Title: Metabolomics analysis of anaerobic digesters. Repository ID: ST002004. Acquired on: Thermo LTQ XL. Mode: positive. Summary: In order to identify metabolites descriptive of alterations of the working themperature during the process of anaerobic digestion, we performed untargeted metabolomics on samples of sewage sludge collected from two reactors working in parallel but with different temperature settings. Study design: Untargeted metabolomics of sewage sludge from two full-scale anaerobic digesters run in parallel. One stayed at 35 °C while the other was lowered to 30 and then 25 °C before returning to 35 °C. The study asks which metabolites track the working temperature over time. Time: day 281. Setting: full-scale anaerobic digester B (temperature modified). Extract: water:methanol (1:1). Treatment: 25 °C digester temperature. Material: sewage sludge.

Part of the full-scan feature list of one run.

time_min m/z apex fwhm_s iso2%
11.90 459.137 2.0e4 5 -
11.90 483.622 2.0e4 19 -
11.90 78.955 1.7e4 5 -
11.90 330.061 1.7e4 28 -
11.90 321.047 1.6e4 11 -
11.90 302.945 1.4e4 9 -
11.90 451.648 1.4e4 14 -
11.90 386.073 1.4e4 13 -
11.92 96.921 5.9e4 21 -
11.92 186.992 3.0e4 11 -
11.92 134.117 2.2e4 24 -
11.93 226.988 2.1e4 20 -
11.95 104.108 2.4e4 12 -
11.95 247.129 2.1e4 23 -
11.95 288.119 1.9e4 9 -
11.95 610.178 1.7e4 17 -
11.96 81.988 7.8e4 71 -
11.96 76.075 6.0e4 16 -
11.96 324.077 1.8e4 15 -
11.98 325.073 1.1e5 19 -
11.98 286.106 2.3e4 14 -
11.98 286.130 1.2e4 7 -
12.01 180.987 6.2e4 18 -
12.01 388.036 1.2e4 12 -
12.01 347.032 1.2e4 19 -
12.02 308.105 1.8e4 13 -
12.02 178.924 1.7e4 25 -
12.03 279.159 1.6e4 15 -
12.03 188.999 1.4e4 9 -
12.03 146.093 1.3e4 22 -
12.03 132.101 1.1e4 10 -
12.05 186.999 2.0e4 5 -
12.05 226.988 1.8e4 8 -
12.08 268.097 4.1e4 7 -
12.08 366.054 3.2e4 7 -
12.08 243.287 1.1e4 4 -
12.08 302.944 9.2e3 7 -
12.09 310.099 2.5e4 38 -
12.09 144.927 2.0e4 7 -
12.09 234.917 1.3e4 15 -
